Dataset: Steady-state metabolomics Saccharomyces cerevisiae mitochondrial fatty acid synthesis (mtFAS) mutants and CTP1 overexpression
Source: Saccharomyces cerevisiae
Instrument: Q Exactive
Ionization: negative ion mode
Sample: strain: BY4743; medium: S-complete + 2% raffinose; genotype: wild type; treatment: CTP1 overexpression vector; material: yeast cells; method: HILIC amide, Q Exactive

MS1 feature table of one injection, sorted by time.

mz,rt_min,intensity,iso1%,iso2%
243.044,13.00,2.8e6,-,-
305.088,13.00,2.5e6,-,-
421.076,13.00,2.4e6,-,-
71.014,13.00,4.2e6,-,-
402.011,13.00,4.2e6,-,-
333.083,13.00,1.9e6,-,-
95.014,13.00,1.8e6,-,-
633.129,13.01,1.4e6,-,-
99.009,13.01,1.3e6,-,-
176.936,13.01,2.3e6,-,-
143.035,13.02,7.2e6,-,-
339.992,13.02,6.8e6,-,-
645.186,13.02,2.3e6,-,-
478.168,13.02,2.2e6,-,-
347.098,13.02,1.9e6,-,-
131.035,13.02,1.8e6,-,-
749.187,13.02,1.7e6,-,-
141.019,13.02,1.6e6,-,-
661.160,13.02,5.1e6,-,-
207.051,13.02,3.1e6,-,-
258.038,13.02,1.9e6,-,-
128.040,13.02,1.6e6,-,-
113.025,13.03,8.0e6,-,-
71.014,13.03,3.8e6,-,-
587.124,13.03,3.6e6,-,-
843.158,13.03,2.5e6,-,-
571.149,13.03,2.2e6,25,-
154.063,13.03,1.9e6,-,-
699.116,13.03,1.4e6,-,-
541.117,13.03,1.3e6,-,-
583.127,13.03,1.3e6,-,-
545.166,13.04,2.0e6,-,-
119.035,13.04,1.6e6,-,-
881.114,13.04,1.4e6,-,-
662.163,13.04,1.3e6,-,-
505.989,13.05,3.5e6,-,-
647.144,13.05,3.1e6,-,-
601.190,13.05,1.8e6,-,-
346.056,13.05,1.6e6,-,-
623.122,13.05,1.8e6,-,-
128.040,13.05,1.6e6,-,-
129.039,13.05,1.5e6,-,-
134.048,13.06,5.8e6,-,-
439.086,13.06,4.3e6,-,-
482.961,13.06,4.1e6,-,-
603.088,13.06,3.3e6,-,-
97.030,13.06,2.8e6,-,-
639.095,13.06,2.3e6,-,-
96.961,13.07,9.6e6,-,-
134.028,13.07,3.5e6,-,-
387.115,13.07,1.5e6,-,-
191.027,13.08,1.3e6,-,-
585.165,13.08,4.1e6,32,-
442.017,13.09,8.4e6,-,-
130.088,13.09,4.7e6,-,-
745.147,13.10,1.3e6,-,-
113.025,13.10,6.7e6,-,-
85.030,13.11,4.6e6,-,-
83.014,13.11,2.2e6,-,-
383.120,13.11,2.0e6,20,-
737.071,13.11,1.4e6,-,-
112.012,13.12,1.3e6,-,-
88.041,13.13,1.6e6,-,-
191.027,13.13,1.6e6,-,-
87.009,13.14,3.9e6,-,-
173.009,13.15,2.6e6,-,-
71.014,13.15,3.8e6,-,-
582.144,13.17,4.0e6,-,-
129.020,13.17,2.4e6,-,-
83.014,13.17,1.8e6,-,-
113.025,13.18,6.1e6,-,-
125.025,13.18,5.9e6,-,-
85.030,13.18,3.9e6,-,-
233.046,13.20,1.4e6,-,-
114.056,13.20,1.3e6,-,-
83.014,13.21,2.1e6,-,-
96.960,13.24,9.7e6,-,-
666.219,13.24,2.1e6,-,-
682.219,13.24,1.6e6,30,13
83.014,13.25,1.8e6,-,-
83.014,13.29,1.9e6,-,-
230.126,13.30,1.9e6,10,-
141.020,13.31,2.3e6,-,-
502.178,13.34,2.4e6,-,-
130.088,13.34,4.2e6,-,-
73.029,13.35,1.7e6,-,-
83.014,13.40,1.6e6,-,-
202.120,13.43,3.4e6,-,-
83.014,13.47,1.4e6,-,-
106.041,13.48,1.6e6,-,-
96.960,13.50,8.4e6,-,-
665.215,13.54,7.7e6,26,9
83.014,13.56,1.4e6,-,-
85.030,13.62,3.1e6,-,-
78.959,13.63,8.1e6,-,-
85.030,13.63,2.7e6,-,-
438.103,13.64,6.9e6,-,-
376.102,13.65,1.3e6,-,-
340.125,13.66,2.0e6,-,-
440.050,13.67,1.4e6,22,-
78.959,13.69,9.0e6,-,-
78.959,13.70,7.9e6,-,-
106.041,13.73,1.5e6,-,-
497.210,13.74,3.3e6,23,-
124.041,13.79,2.2e6,-,-
469.204,13.89,4.2e6,-,-
73.806,13.93,1.7e6,-,-
724.252,13.93,1.5e6,-,-
412.146,13.93,5.2e6,18,4
763.210,13.93,2.0e6,-,-
762.206,13.95,7.2e6,-,-
710.237,13.95,3.2e6,-,-
666.237,13.95,3.0e6,-,-
130.088,13.97,3.0e6,-,-
124.041,13.98,2.2e6,-,-
96.970,14.04,7.4e6,-,-
130.088,14.05,3.2e6,-,-
78.959,14.07,7.0e6,-,-
96.970,14.09,7.4e6,-,-
178.885,14.24,5.0e6,-,-
96.970,14.25,7.1e6,-,-
124.041,14.25,2.4e6,-,-
196.895,14.38,4.1e6,-,-
96.960,14.41,5.9e6,-,-
96.970,14.51,6.1e6,-,-
96.960,14.66,5.4e6,-,-
116.929,14.73,3.5e6,-,-
101.025,14.74,2.9e6,-,-
194.906,14.80,3.4e6,-,-
78.959,14.85,5.0e6,-,-
96.970,15.00,5.6e6,-,-
78.959,15.03,5.0e6,-,-
96.960,15.04,4.0e6,-,-
134.895,15.09,1.8e6,-,-
78.959,15.12,5.1e6,-,-
134.895,15.13,1.7e6,-,-
96.970,15.14,6.1e6,-,-
78.959,15.17,5.3e6,-,-
96.970,15.19,6.3e6,-,-
78.959,15.20,5.3e6,-,-
85.030,15.21,1.5e6,-,-
85.030,15.23,1.4e6,-,-
96.970,15.25,6.3e6,-,-
78.959,15.27,5.5e6,-,-
96.970,15.29,7.3e6,-,-
111.009,15.32,1.8e6,-,-
217.119,15.33,3.3e6,-,-
113.025,15.33,1.5e6,-,-
145.104,15.34,1.5e6,-,-
385.172,15.38,3.1e6,-,-
114.056,15.38,1.9e6,-,-
145.092,15.39,5.6e6,-,-
271.081,15.39,4.6e6,-,-
369.198,15.39,4.4e6,-,-
145.090,15.39,1.9e6,-,-
157.082,15.39,1.5e6,-,-
695.440,15.40,3.4e6,40,8
132.080,15.40,1.8e6,-,-
174.102,15.40,4.3e6,8,-
96.970,15.41,8.7e6,-,-
145.093,15.41,7.7e6,-,-
619.305,15.41,3.6e6,-,-
114.056,15.41,1.8e6,-,-
341.192,15.42,1.3e6,-,-
154.062,15.42,4.8e6,-,-
445.193,15.42,4.2e6,-,-
106.041,15.43,4.0e6,-,-
113.025,15.43,1.7e6,-,-
173.111,15.45,2.3e6,-,-
173.094,15.48,4.5e6,-,-
154.062,15.50,7.3e6,-,-
442.156,15.50,1.3e6,-,-
478.168,15.50,3.8e6,-,-
125.025,15.50,1.7e6,-,-
111.009,15.51,1.9e6,-,-
131.087,15.51,6.6e6,-,-
111.009,15.54,2.3e6,-,-
96.970,15.55,7.3e6,-,-
131.087,15.55,5.7e6,6,-
111.009,15.55,2.6e6,-,-
96.970,15.58,7.3e6,-,-
78.959,15.58,5.3e6,-,-
145.094,15.59,5.8e6,-,-
111.009,15.59,3.0e6,-,-
96.970,15.60,7.8e6,-,-
241.002,15.60,1.7e6,-,-
117.020,15.61,1.9e6,-,-
130.088,15.62,3.1e6,-,-
111.009,15.63,5.4e6,-,-
133.015,15.64,8.6e6,-,-
132.031,15.64,5.8e6,-,-
175.061,15.64,5.6e6,8,-
146.046,15.64,4.4e6,6,-
172.958,15.64,1.7e6,-,-
162.041,15.64,1.7e6,-,-
135.030,15.64,1.4e6,-,-
145.094,15.65,2.6e6,-,-
124.041,15.66,3.2e6,-,-
566.158,15.69,1.4e6,31,-
96.970,15.69,6.9e6,-,-
78.959,15.69,4.9e6,-,-
131.087,15.69,2.0e6,-,-
116.929,15.69,3.8e6,-,-
78.959,15.73,5.1e6,-,-
241.002,15.73,1.7e6,-,-
111.009,15.76,7.2e6,-,-
194.906,15.76,5.1e6,-,-
154.062,15.76,2.3e6,-,-
96.970,15.79,6.4e6,-,-
132.031,15.79,2.0e6,-,-
154.063,15.79,1.7e6,-,-
98.025,15.79,2.9e6,-,-
75.009,15.80,4.2e6,2,-
117.020,15.80,1.3e6,-,-
133.015,15.81,3.7e6,-,-
132.031,15.81,1.6e6,-,-
469.204,15.83,4.2e6,20,-
154.063,15.83,1.6e6,8,-
130.088,15.83,2.5e6,-,-
175.061,15.84,2.9e6,-,-
194.906,15.85,6.7e6,-,-
134.895,15.85,1.7e6,-,-
96.970,15.88,5.7e6,-,-
133.015,15.89,3.3e6,-,-
175.061,15.89,2.1e6,8,-
132.031,15.89,1.4e6,-,-
87.009,15.89,1.4e6,-,-
111.009,15.89,7.4e6,-,-
194.906,15.89,4.6e6,-,-
116.929,15.89,2.9e6,-,-
134.895,15.89,1.4e6,-,-
85.004,15.90,1.8e6,-,-
117.020,15.94,1.8e6,-,-
128.036,15.94,7.9e6,-,-
78.959,15.94,6.0e6,-,-
130.088,15.94,2.2e6,-,-
175.061,15.96,2.1e6,-,-
134.895,15.96,1.7e6,-,-
194.906,15.96,4.9e6,-,-
178.884,15.96,1.3e6,-,-
117.020,15.97,4.1e6,-,-
78.959,15.97,2.5e6,-,-
75.009,15.98,3.9e6,2,-
192.023,16.02,1.5e6,-,-
124.041,16.02,3.2e6,-,-
111.009,16.03,9.6e6,6,-
194.906,16.03,5.5e6,-,-
78.959,16.03,5.0e6,-,-
116.929,16.03,4.0e6,-,-
134.895,16.03,2.7e6,-,-
175.061,16.03,1.9e6,-,-
178.885,16.03,1.5e6,-,-
75.009,16.03,3.7e6,3,-
131.083,16.03,2.7e6,-,-
469.204,16.03,1.7e6,23,-
111.009,16.06,8.9e6,-,-
194.906,16.06,4.7e6,-,-
134.895,16.06,2.4e6,-,-
175.061,16.06,1.5e6,-,-
178.885,16.06,1.4e6,-,-
96.970,16.08,5.5e6,-,-
194.906,16.09,6.3e6,-,-
78.959,16.09,5.2e6,-,-
134.895,16.09,3.1e6,-,-
175.061,16.09,1.9e6,-,-
178.885,16.09,1.5e6,-,-
196.895,16.09,1.4e6,-,-
117.020,16.14,3.4e6,-,-
78.959,16.17,2.0e6,-,-
116.929,16.19,3.5e6,-,-
134.895,16.19,2.4e6,-,-
117.020,16.20,3.4e6,-,-
194.906,16.22,6.0e6,-,-
134.895,16.22,2.8e6,-,-
75.009,16.23,4.5e6,-,-
134.048,16.24,2.6e6,-,-
117.020,16.27,3.0e6,-,-
78.959,16.28,4.1e6,-,-
116.929,16.28,3.7e6,-,-
96.960,16.28,1.8e6,-,-
111.009,16.28,5.6e6,6,-
194.906,16.28,4.1e6,-,-
134.895,16.28,1.9e6,-,-
134.895,16.31,3.5e6,-,-
175.061,16.31,1.4e6,7,-
111.009,16.33,7.8e6,5,-
194.906,16.33,7.4e6,-,-
116.929,16.33,4.4e6,-,-
98.025,16.33,2.6e6,-,-
117.020,16.35,3.2e6,4,-
133.015,16.35,1.8e6,-,-
134.895,16.36,2.6e6,-,-
111.009,16.37,5.1e6,-,-
194.906,16.38,4.4e6,-,-
116.929,16.38,3.2e6,-,-
117.020,16.40,3.2e6,-,-
85.005,16.41,1.4e6,-,-
194.906,16.42,5.4e6,-,-
117.020,16.42,3.0e6,-,-
134.895,16.42,2.6e6,-,-
85.004,16.44,2.3e6,-,-
130.088,16.44,1.8e6,-,-
116.929,16.46,4.8e6,-,-
96.970,16.46,4.6e6,-,-
194.906,16.47,8.1e6,-,-
111.009,16.47,7.6e6,6,1
134.895,16.47,4.3e6,-,-
101.025,16.47,2.3e6,-,-
133.015,16.47,1.7e6,-,-
175.061,16.47,1.6e6,8,-
136.892,16.47,1.4e6,-,-
75.009,16.52,3.9e6,-,-
85.004,16.52,2.0e6,-,-
194.906,16.56,5.4e6,-,-
96.970,16.57,4.2e6,-,-
75.009,16.57,3.3e6,-,-
116.929,16.58,3.2e6,-,-
134.895,16.58,2.4e6,-,-
117.020,16.59,3.0e6,5,-
134.895,16.61,2.4e6,-,-
124.041,16.62,2.9e6,7,-
98.025,16.62,2.8e6,-,-
113.025,16.62,1.7e6,-,-
130.088,16.62,1.6e6,-,-
141.020,16.62,1.5e6,9,-
75.009,16.63,3.8e6,-,-
130.088,16.65,1.7e6,-,-
194.906,16.67,7.8e6,-,-
111.009,16.67,6.5e6,5,-
134.895,16.67,3.5e6,-,-
133.015,16.67,1.8e6,4,-
175.061,16.67,1.5e6,8,-
272.883,16.67,1.3e6,-,-
85.005,16.70,1.5e6,-,-
194.906,16.71,5.7e6,-,-
78.959,16.71,3.5e6,-,-
134.895,16.71,2.3e6,-,-
78.959,16.72,1.8e6,-,-
96.970,16.73,4.5e6,-,-
75.009,16.75,4.4e6,-,-
117.020,16.75,1.5e6,4,-
201.026,16.75,1.7e6,-,-
96.970,16.79,4.4e6,-,-
122.025,16.79,2.3e6,7,-
125.025,16.79,1.6e6,-,-
75.009,16.80,4.1e6,-,-
116.929,16.81,6.0e6,-,-
134.895,16.81,3.9e6,-,-
272.883,16.81,1.9e6,-,-
195.906,16.81,1.7e6,7,-
236.953,16.81,1.3e6,-,-
136.892,16.81,1.3e6,-,-
175.061,16.81,1.5e6,11,-
96.970,16.84,4.3e6,-,-
75.009,16.88,4.2e6,-,-
111.009,16.88,4.6e6,-,-
96.970,16.88,4.0e6,-,-
134.895,16.88,2.2e6,-,-
133.015,16.88,1.3e6,-,-
78.959,16.89,3.7e6,-,-
194.906,16.89,5.1e6,-,-
116.929,16.89,3.6e6,-,-
338.989,16.89,1.4e6,-,-
96.970,16.91,4.2e6,-,-
85.004,16.93,1.6e6,-,-
75.009,16.94,4.2e6,-,-
194.906,16.97,7.5e6,-,-
134.895,16.97,3.2e6,-,-
272.883,16.97,1.4e6,-,-
85.004,17.01,1.6e6,-,-
130.088,17.01,1.6e6,-,-
113.025,17.01,1.3e6,-,-
98.025,17.03,2.6e6,-,-
75.009,17.03,3.9e6,-,-
96.970,17.04,4.3e6,-,-
134.895,17.08,2.6e6,-,-
161.046,17.08,2.0e6,-,-
101.025,17.08,2.0e6,-,-
125.025,17.08,1.9e6,-,-
133.015,17.08,1.3e6,5,-
75.009,17.09,4.0e6,-,-
75.009,17.11,4.1e6,-,-
96.970,17.13,4.3e6,-,-
195.906,17.13,1.6e6,-,-
96.960,17.13,1.6e6,-,-
272.883,17.14,1.8e6,-,-
75.009,17.15,4.2e6,-,-
194.906,17.16,9.4e6,-,-
111.009,17.16,7.0e6,6,-
78.959,17.16,4.0e6,-,-
134.895,17.16,3.2e6,-,-
272.883,17.16,1.8e6,-,-
195.906,17.16,1.5e6,10,-
75.009,17.20,3.3e6,-,-
96.970,17.22,4.3e6,-,-
125.025,17.22,1.8e6,-,-
111.009,17.24,4.6e6,-,-
75.009,17.26,3.8e6,-,-
98.025,17.27,2.4e6,4,-
96.970,17.28,4.2e6,-,-
